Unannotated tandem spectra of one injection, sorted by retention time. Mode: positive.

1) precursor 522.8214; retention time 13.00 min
strong (>30%): 522.822
weak (<5%): 221.140 133.086 279.845 243.157 353.216 485.969 155.099 309.860 161.077 397.240 501.067 240.149 89.061 175.097 367.890 168.104 519.171 199.125 497.051 383.233 514.653 411.918 283.173 516.111 177.111 417.265

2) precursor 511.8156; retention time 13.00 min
strong (>30%): 511.816
medium (5-30%): 265.168 177.113
weak (<5%): 243.156 89.061 221.137 287.180 133.088 298.179 323.870 221.160 456.282 199.125 397.969 338.880 206.800 134.091 331.201 499.971 146.099 115.075 464.039 78.890 375.237 87.044 102.067

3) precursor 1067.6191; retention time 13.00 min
strong (>30%): 1067.619
weak (<5%): 1031.349 1034.116

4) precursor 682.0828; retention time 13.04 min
strong (>30%): 682.083
medium (5-30%): 133.086
weak (<5%): 680.433 679.142 678.888 680.039 678.324 677.339 675.416 641.977 177.113 80.055 89.059 254.144 573.343 441.263 80.946 324.180 73.063 221.137 161.116 199.123 263.145 598.177 529.317 652.723 640.382 677.816 677.425 595.359 680.531

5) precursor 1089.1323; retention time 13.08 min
strong (>30%): 1089.130
weak (<5%): 1056.682 614.350 579.376

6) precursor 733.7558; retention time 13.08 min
strong (>30%): 733.754
weak (<5%): 731.844 702.929 628.645 331.191 658.965 681.884 364.713 519.486 721.061 265.158 253.135 699.725 353.217 89.059

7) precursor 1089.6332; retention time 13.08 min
strong (>30%): 1089.634
weak (<5%): 1080.672 885.365 1087.878

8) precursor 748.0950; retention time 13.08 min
strong (>30%): 748.096
weak (<5%): 746.103 745.531 745.260 742.384 723.491 746.416 740.700 745.977 722.379 525.558 637.511 718.755 67.015 742.768 536.341 309.189 679.682 725.949

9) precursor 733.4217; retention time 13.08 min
strong (>30%): 733.418
weak (<5%): 722.143 730.848 728.447 728.135 188.103 232.128 108.094 133.090 702.642 728.552 728.219

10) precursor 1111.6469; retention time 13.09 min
strong (>30%): 1111.645
weak (<5%): 1073.688 89.062 1109.380 939.699

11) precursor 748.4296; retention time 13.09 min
strong (>30%): 748.430
weak (<5%): 746.858 738.580 265.183 733.374 746.440

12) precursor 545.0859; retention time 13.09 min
strong (>30%): 545.085
medium (5-30%): 89.060 177.115 221.140
weak (<5%): 397.243 243.153 441.271 188.103 499.969 397.724 199.124 309.192 353.220 512.811 133.091 323.863 358.728 265.164 471.217 530.328 221.025 419.259 455.948 338.876 463.281 368.235 500.985 529.303 518.568 456.282 375.222

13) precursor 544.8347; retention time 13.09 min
strong (>30%): 544.834
weak (<5%): 221.142 287.180 89.058 309.194 133.087 155.097 199.126 353.226 397.242 177.116 368.229 540.061 367.939 514.968 542.173 442.272 419.496 265.168 534.584 411.157 383.214 287.293 542.253

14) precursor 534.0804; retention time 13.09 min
strong (>30%): 534.079
medium (5-30%): 199.126 243.153
weak (<5%): 221.140 89.062 287.176 309.197 73.066 272.827 430.274 155.103 512.068 397.246 485.307 480.045 529.819 146.098 265.162 529.334 323.859 441.278 485.545 117.090 415.254 390.736 383.237 523.057

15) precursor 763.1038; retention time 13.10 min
strong (>30%): 763.102
weak (<5%): 749.091 761.085 760.177 761.423 612.750 756.583

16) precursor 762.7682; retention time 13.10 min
strong (>30%): 762.767
weak (<5%): 760.454 760.706 695.343 747.380 656.366 430.904 757.064 758.858 728.679 748.406

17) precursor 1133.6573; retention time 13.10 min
strong (>30%): 1133.659
weak (<5%): 1097.985 1011.356

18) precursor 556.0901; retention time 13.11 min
strong (>30%): 556.089
weak (<5%): 221.138 133.088 265.166 243.153 309.193 324.204 551.900 265.140 124.080 515.662 529.656 293.179 514.978 534.605 80.055 545.034 441.268 87.046 367.892 523.958 131.070 543.808 177.113 474.797 212.141 141.091 199.135 551.564 470.948

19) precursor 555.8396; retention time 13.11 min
strong (>30%): 555.839
medium (5-30%): 221.139
weak (<5%): 455.943 265.164 441.275 161.118 89.061 133.086 354.213 353.220 368.230 181.999 199.120 386.722 323.855 243.150 496.806 177.117 485.296 529.323 529.655 523.069 288.182 478.961 519.961

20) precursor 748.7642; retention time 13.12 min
strong (>30%): 748.763
weak (<5%): 744.397 742.939 740.281 745.191 574.103 403.244 133.086 577.825 745.622 744.532 65.040

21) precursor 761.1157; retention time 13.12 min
strong (>30%): 761.114
weak (<5%): 758.741 759.379 753.370 619.211 744.248 755.776 692.207 758.645 739.118 756.101 726.723 734.126 750.355 741.076 89.060 625.302 177.115 541.807 166.090 620.854 221.123 755.450 758.854 450.215

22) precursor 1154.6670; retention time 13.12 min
strong (>30%): 1154.667
weak (<5%): 1151.992 1124.065 1142.898 108.078 402.234 1111.561

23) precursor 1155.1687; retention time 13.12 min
strong (>30%): 1155.168
weak (<5%): 1149.126 826.628 1147.120 266.336

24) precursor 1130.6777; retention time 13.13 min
strong (>30%): 1130.676
weak (<5%): 1121.190 1116.475 927.265 964.230 1015.147

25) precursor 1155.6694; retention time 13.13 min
strong (>30%): 1155.671
weak (<5%): 1136.063 559.512

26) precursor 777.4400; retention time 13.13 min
strong (>30%): 777.443
weak (<5%): 691.456 717.019 775.461 742.660 773.143 775.261 762.326 772.739 428.733 562.331 714.098 744.009 754.784 387.148 133.086 755.746 756.434 706.811 533.312 773.772 117.089

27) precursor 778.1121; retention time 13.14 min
strong (>30%): 778.113
weak (<5%): 721.235 716.836 739.848 773.074 765.997 763.759 772.613 728.219 773.136

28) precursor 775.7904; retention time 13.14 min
strong (>30%): 775.790
weak (<5%): 774.252 774.141 756.895 755.889 765.591 727.967 773.903 760.497 144.077 770.778 166.091 770.457 760.388 756.103 763.753 720.079 756.938 769.783 691.374 768.111

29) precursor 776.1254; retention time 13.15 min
strong (>30%): 776.125
weak (<5%): 773.424 731.421 761.637 765.474 773.112 771.562 687.948 560.595 774.211 756.263 772.216 770.114 210.114 73.063 770.433 320.181 673.679 755.771 744.219 254.139 169.103 89.062 715.696 573.433

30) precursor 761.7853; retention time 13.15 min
strong (>30%): 761.784
weak (<5%): 759.816 629.479 715.109 759.680 649.918 760.219 641.378 740.766 756.441 756.777 741.764 77.036 187.088 695.721 698.647 739.214 746.066 750.428 67.017 759.742 741.093 298.166

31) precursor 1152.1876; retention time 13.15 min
strong (>30%): 1152.187
weak (<5%): 1150.310 1137.013 1149.309 1148.770 133.085 1145.204 423.251 565.390 1072.255 1122.649

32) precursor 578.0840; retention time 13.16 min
strong (>30%): 578.090
weak (<5%): 133.089 177.112 567.717 570.820 323.864 567.535 232.133 567.562 234.143 562.334 575.826 456.288 464.930 265.172 342.194 166.093 545.906 567.915 331.210 287.177 567.315 547.336 562.628 243.148 545.746 463.284

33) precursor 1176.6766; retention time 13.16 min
strong (>30%): 1176.677
weak (<5%): 1117.958 1041.865 1174.358 978.269 1173.187

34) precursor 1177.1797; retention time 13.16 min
strong (>30%): 1177.180
weak (<5%): 1175.382 1167.334 1175.581 1175.495 639.479 1134.592

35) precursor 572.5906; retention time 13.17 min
strong (>30%): 572.588
medium (5-30%): 177.112
weak (<5%): 133.090 502.280 470.959 560.791 560.918 287.163 199.128 287.180 539.288 221.142 380.953 561.326 455.921 507.968 89.060 561.570 427.723 462.498 353.730 265.165 353.218 325.669 87.043 331.199 493.277 232.129 368.207 226.183

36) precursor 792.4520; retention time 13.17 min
strong (>30%): 792.453
weak (<5%): 790.554 790.500 744.045 790.250 761.150 774.594 789.938 784.118 753.741 125.058 730.871 609.130 761.753 73.065 783.947

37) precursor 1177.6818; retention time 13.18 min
strong (>30%): 1177.681
weak (<5%): 1175.163 1175.270 1175.104 1011.068

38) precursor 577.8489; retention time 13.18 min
strong (>30%): 577.845
medium (5-30%): 221.137 573.072 133.085
weak (<5%): 265.163 243.150 529.322 177.113 411.920 567.096 327.196 498.367 213.129 485.297 441.275 73.064 576.344 530.670 573.673 544.332 117.092 463.290 507.321 545.013 548.349 430.391

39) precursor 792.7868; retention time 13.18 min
strong (>30%): 792.785
weak (<5%): 788.917 679.072 705.809 790.450 780.840 757.798 705.643 781.834 787.743 613.257 613.824 165.076 727.954

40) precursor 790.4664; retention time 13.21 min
strong (>30%): 790.465
weak (<5%): 788.587 782.802 716.321 786.875 787.895 774.617 777.845 784.547 773.973 742.869 779.008 786.168 778.433 573.375 727.375 761.014 768.320 782.905 770.780

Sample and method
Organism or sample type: Mus musculus
Instrument: 6545 Q-TOF LC/MS
Study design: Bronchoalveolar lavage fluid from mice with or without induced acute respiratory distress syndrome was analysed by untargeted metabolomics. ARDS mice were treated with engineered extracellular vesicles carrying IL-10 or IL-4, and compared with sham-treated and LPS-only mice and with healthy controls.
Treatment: untreated control
Health: healthy
Extract: chloroform-methanol-water (1:3:1)
Latitude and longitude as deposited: 40.00 N, 83.02 W
Material: bronchoalveolar lavage fluid
Study: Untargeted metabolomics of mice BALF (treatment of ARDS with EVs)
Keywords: BALF, Mouse, ARDS, Lung inflammation, Extracellular vesicles
